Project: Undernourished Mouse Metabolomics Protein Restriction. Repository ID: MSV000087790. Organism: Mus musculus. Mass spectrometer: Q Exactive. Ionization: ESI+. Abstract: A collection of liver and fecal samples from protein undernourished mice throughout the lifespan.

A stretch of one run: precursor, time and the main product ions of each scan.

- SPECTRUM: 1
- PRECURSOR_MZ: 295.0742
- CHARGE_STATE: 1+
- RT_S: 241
295.0734[100]
126.0200[68]
212.0012[43]
58.9943[36]
108.0097[27]
86.9885[20]
142.0664[20]
86.0044[6]
193.9919[5]
84.0795[4]
81.0684[3]
130.0299[2]
123.1148[2]
100.0198[2]
67.0532[2]
86.0950[2]
93.0684[2]
95.0839[2]
102.0895[1]

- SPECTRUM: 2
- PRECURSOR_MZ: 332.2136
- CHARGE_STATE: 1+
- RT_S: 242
86.0950[100]
173.1258[94]
201.1202[39]
60.0436[19]
225.0721[15]
179.0673[11]
87.0540[10]
128.1049[10]
269.0978[9]
132.0999[8]
69.0688[7]
72.0797[7]
219.1306[6]
259.1865[6]
203.1248[6]
84.0796[5]
121.0992[5]
139.1096[5]
251.0871[5]
151.0733[4]
120.0789[3]
74.0589[3]

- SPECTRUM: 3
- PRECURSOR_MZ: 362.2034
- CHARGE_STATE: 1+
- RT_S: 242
70.0641[100]
120.0790[36]
215.1356[33]
86.0951[29]
217.1327[28]
72.0797[22]
362.2011[19]
245.1266[18]
104.0513[17]
61.0099[14]
56.0488[11]
172.1128[11]
133.0295[10]
203.1181[10]
263.1360[6]
169.1303[6]
116.0688[6]
231.1123[6]
238.1275[5]
155.1154[5]
158.0975[4]
110.0946[4]

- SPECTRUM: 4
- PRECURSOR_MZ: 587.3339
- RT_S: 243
86.0953[100]
357.1716[25]
228.1312[23]
70.0642[18]
72.0798[16]
183.1105[14]
470.2542[11]
102.0535[10]
211.1051[10]
84.0434[10]
215.1359[8]
87.0542[7]
244.0898[6]
118.0844[5]
453.2279[5]
194.0782[4]
226.0797[4]
425.2324[4]
141.1006[4]
197.1260[4]
216.0953[3]
200.1366[3]

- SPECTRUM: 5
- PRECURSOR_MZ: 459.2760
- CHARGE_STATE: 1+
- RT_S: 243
86.0949[100]
72.0796[47]
231.1663[38]
201.1199[35]
229.1143[25]
183.1098[17]
102.0533[14]
84.0430[13]
342.1961[8]
138.0890[8]
156.0993[7]
324.1860[7]
211.1044[5]
118.0843[5]
55.0536[3]
70.0640[3]
185.1617[3]
296.1917[3]

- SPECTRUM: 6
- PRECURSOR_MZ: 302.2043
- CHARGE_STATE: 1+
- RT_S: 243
86.0949[100]
143.1155[49]
171.1099[23]
132.0998[13]
75.0541[7]
189.1200[6]
72.0796[5]
69.0688[4]
302.2009[3]
285.1194[2]

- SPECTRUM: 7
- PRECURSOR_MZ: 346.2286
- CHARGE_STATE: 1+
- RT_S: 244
86.0949[100]
187.1409[92]
215.1353[47]
74.0587[33]
101.0693[15]
142.1201[10]
233.1455[10]
56.0488[8]
72.0796[8]
132.0998[7]
143.1156[6]
69.0688[6]
84.0429[5]
58.0644[5]
126.0197[5]
70.0639[4]
119.0835[3]
105.0681[3]
55.0536[3]
81.0686[3]
147.1144[3]
245.1820[3]

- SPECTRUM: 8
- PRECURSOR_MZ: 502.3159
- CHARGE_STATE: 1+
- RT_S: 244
72.0795[100]
86.0949[94]
270.1765[54]
143.1154[49]
171.1099[32]
233.1454[15]
185.1617[11]
383.2581[10]
213.1559[10]
225.1557[9]
75.0540[7]
70.0639[7]
355.2638[6]
55.0536[5]
69.0688[5]
347.1168[5]
215.1355[3]
332.2119[3]
84.0429[2]
110.0694[2]

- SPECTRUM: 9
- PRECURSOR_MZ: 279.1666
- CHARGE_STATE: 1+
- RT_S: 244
120.0788[100]
86.0950[44]
149.0208[18]
219.0533[9]
279.1657[9]
201.0432[5]
103.0524[5]
166.0833[3]
132.0998[2]

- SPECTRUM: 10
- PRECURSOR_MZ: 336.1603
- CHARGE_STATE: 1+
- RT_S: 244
125.0940[100]
143.1043[63]
81.0685[27]
319.1330[26]
107.0837[24]
85.0270[22]
86.0949[15]
113.0214[13]
141.0159[11]
159.0261[8]
69.0688[7]
120.0787[7]
73.0272[7]
131.0317[5]
301.1231[4]
59.0483[4]
95.0111[4]
71.0115[3]
166.0830[3]
55.0536[3]
57.0327[2]
97.0996[2]

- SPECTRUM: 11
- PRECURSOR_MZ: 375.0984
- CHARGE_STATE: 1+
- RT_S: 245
375.0973[100]
133.0296[63]
243.0755[33]
87.0248[33]
149.0685[21]
61.0098[20]
86.0949[15]
85.0270[6]
281.0908[5]
104.9987[4]
105.0352[3]
215.1361[3]
70.0640[3]
84.0430[3]
243.1279[3]
75.0250[3]
132.0998[2]
111.0534[2]
197.0708[2]
87.0981[2]
77.0042[2]
74.9887[2]

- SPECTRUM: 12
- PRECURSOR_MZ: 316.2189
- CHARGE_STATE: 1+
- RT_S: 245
86.0949[100]
157.1309[43]
234.1448[34]
185.1254[31]
132.0996[8]
148.0732[5]
203.1367[5]
109.0994[4]
192.1349[4]
216.1353[4]
176.1039[4]
69.0687[4]
59.0484[2]
245.1817[2]

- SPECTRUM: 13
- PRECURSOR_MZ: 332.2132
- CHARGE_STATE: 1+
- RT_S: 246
86.0949[100]
173.1255[89]
201.1198[44]
60.0435[22]
87.0538[11]
259.1869[9]
132.0997[9]
128.1048[8]
219.1303[8]
203.1239[7]
69.0688[7]
72.0794[7]
139.1093[6]
121.0990[6]
74.0587[5]
81.0684[4]
225.0719[4]
93.0683[4]
179.0673[4]
215.1354[3]
116.0690[3]
67.0532[3]

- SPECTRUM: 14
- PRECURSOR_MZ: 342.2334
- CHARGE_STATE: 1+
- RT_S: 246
70.0640[100]
86.0949[26]
183.1461[25]
211.1405[18]
229.1506[15]
342.2324[12]
245.1822[2]
116.0684[2]
69.0689[2]
84.0795[2]

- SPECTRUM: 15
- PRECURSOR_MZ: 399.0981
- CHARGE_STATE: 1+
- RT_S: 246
399.0965[100]
133.0295[84]
70.0640[49]
87.0248[44]
267.0748[44]
61.0098[33]
86.0949[22]
215.1352[21]
135.0529[13]
124.0737[12]
84.0794[8]
85.0267[7]
72.0794[7]
105.0349[5]
86.0584[5]
229.1505[5]
75.0250[4]
120.0786[4]
104.9987[4]
276.1022[4]
136.0735[4]
85.0090[4]

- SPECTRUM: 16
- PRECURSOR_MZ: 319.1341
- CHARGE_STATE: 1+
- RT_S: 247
125.0940[100]
81.0685[36]
143.1042[29]
85.0270[27]
107.0837[25]
113.0214[16]
141.0159[13]
69.0688[11]
73.0272[9]
159.0259[8]
95.0110[6]
131.0319[6]
57.0328[4]
71.0115[4]
59.0484[4]
97.0993[3]
86.0951[3]
79.0530[3]
55.0535[3]
99.0060[2]
72.0795[2]
67.0532[2]

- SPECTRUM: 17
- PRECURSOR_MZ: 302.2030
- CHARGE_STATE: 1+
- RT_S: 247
86.0949[100]
143.1154[61]
171.1098[26]
132.0996[12]
72.0796[6]
75.0539[3]
189.1202[2]

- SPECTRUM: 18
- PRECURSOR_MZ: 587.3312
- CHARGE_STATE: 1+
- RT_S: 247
86.0949[100]
357.1703[45]
84.0429[44]
72.0795[43]
101.0693[34]
70.0639[25]
228.1307[22]
183.1098[22]
470.2530[16]
339.1602[16]
211.1039[16]
102.0531[15]
201.1195[11]
118.0844[11]
587.3351[7]
138.0892[7]
197.1248[7]
120.0786[6]
244.0886[6]
229.1140[5]
87.0540[5]
129.0638[5]

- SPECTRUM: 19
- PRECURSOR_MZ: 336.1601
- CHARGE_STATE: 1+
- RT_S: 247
125.0940[100]
143.1042[65]
81.0685[32]
319.1331[27]
107.0836[23]
85.0270[23]
86.0949[21]
113.0213[15]
120.0788[10]
141.0158[10]
69.0688[8]
159.0257[7]
73.0272[7]
131.0316[5]
166.0833[4]
301.1227[4]
59.0484[4]
95.0112[4]
55.0535[3]
71.0115[3]
126.0200[3]
91.0526[3]

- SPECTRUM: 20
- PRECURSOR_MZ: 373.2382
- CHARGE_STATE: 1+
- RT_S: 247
86.0949[100]
243.1296[27]
215.1353[16]
84.0430[13]
132.0996[11]
133.0297[10]
102.0532[9]
197.1250[9]
245.1818[5]
243.0764[4]
61.0097[4]
69.0687[4]
87.0248[4]
120.0788[3]
70.0639[3]
231.1342[2]
87.0983[2]
105.0683[2]
149.0688[2]

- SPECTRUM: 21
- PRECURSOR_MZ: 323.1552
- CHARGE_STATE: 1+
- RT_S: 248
164.0678[100]
182.0781[91]
136.0734[58]
124.0736[38]
96.0791[6]
138.0888[2]

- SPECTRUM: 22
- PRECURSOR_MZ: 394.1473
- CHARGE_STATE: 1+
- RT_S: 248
123.1148[100]
81.0685[51]
86.0950[47]
225.1447[44]
126.0200[28]
120.0788[25]
93.0684[19]
187.1298[18]
121.0993[18]
151.1091[17]
136.0734[15]
157.0834[14]
70.0640[11]
251.1230[10]
195.0984[10]
229.1145[9]
72.0796[9]
302.1017[8]
67.0533[8]
139.0730[7]
111.0790[6]
376.1357[6]

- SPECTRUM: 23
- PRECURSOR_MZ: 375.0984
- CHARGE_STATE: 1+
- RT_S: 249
375.0973[100]
133.0296[65]
87.0248[32]
243.0755[31]
149.0685[25]
61.0098[23]
86.0949[16]
85.0269[6]
281.0904[4]
104.9987[4]
105.0351[4]
75.0250[3]
243.1281[3]
197.0709[3]
188.0676[3]
120.0790[3]
111.0535[2]
84.0430[2]
195.0730[2]
116.0689[2]
74.9887[2]
77.0042[2]

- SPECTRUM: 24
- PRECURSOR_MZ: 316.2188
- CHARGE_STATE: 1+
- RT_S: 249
86.0949[100]
157.1309[41]
234.1448[31]
185.1255[30]
132.0997[8]
192.1353[5]
216.1354[5]
148.0729[4]
203.1378[4]
109.0996[4]
176.1040[4]
86.0586[3]
188.1042[2]

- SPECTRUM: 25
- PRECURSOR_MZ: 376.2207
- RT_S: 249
86.0949[100]
199.1772[30]
227.1714[20]
133.0296[12]
150.0558[6]
263.1379[6]
87.0248[6]
61.0098[5]
244.0784[4]
120.0788[4]
134.0333[4]
72.0796[3]
116.0687[3]
70.0641[3]
104.0512[2]
243.0748[2]
149.0685[2]
150.0721[2]
126.0193[2]
197.1041[2]

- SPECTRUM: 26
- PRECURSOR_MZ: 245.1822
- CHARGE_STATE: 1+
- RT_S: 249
86.0949[100]
72.0796[38]
146.1151[16]
245.1815[10]
69.0688[7]
132.0998[6]
227.0808[5]
55.0535[3]
185.1617[2]

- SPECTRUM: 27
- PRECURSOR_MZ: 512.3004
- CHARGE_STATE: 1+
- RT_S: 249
70.0640[100]
211.1405[32]
183.1461[31]
326.2014[30]
116.0687[19]
72.0796[11]
86.0949[11]
159.1101[11]
120.0786[7]
284.1562[7]
187.1045[7]
397.2361[5]
229.1515[3]
114.0895[3]
60.0436[3]
136.0735[3]
87.0537[2]
84.0429[2]
110.0696[2]

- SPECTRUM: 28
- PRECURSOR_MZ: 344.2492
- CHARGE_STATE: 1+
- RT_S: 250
86.0949[100]
72.0795[48]
185.1617[43]
213.1561[26]
69.0687[4]
55.0535[4]
199.1771[4]
245.1813[4]
227.1722[3]
85.0270[2]

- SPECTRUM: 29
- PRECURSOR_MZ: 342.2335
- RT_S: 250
70.0640[100]
86.0949[28]
183.1461[25]
211.1404[17]
342.2323[14]
229.1509[11]
72.0796[6]
116.0685[3]
118.0841[3]
84.0428[3]
197.1252[2]
245.1815[2]

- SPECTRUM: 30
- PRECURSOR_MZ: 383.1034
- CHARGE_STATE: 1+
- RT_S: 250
383.1024[100]
133.0295[64]
251.0804[40]
87.0248[30]
61.0098[25]
119.0584[17]
301.1496[7]
85.0269[6]
104.9988[4]
70.0640[3]
105.0351[3]
86.0949[2]
75.0250[2]
120.0788[2]
57.0327[2]
77.0041[2]
58.9941[2]
74.9886[2]
124.0734[2]
273.1549[2]
89.0404[1]
93.0682[1]
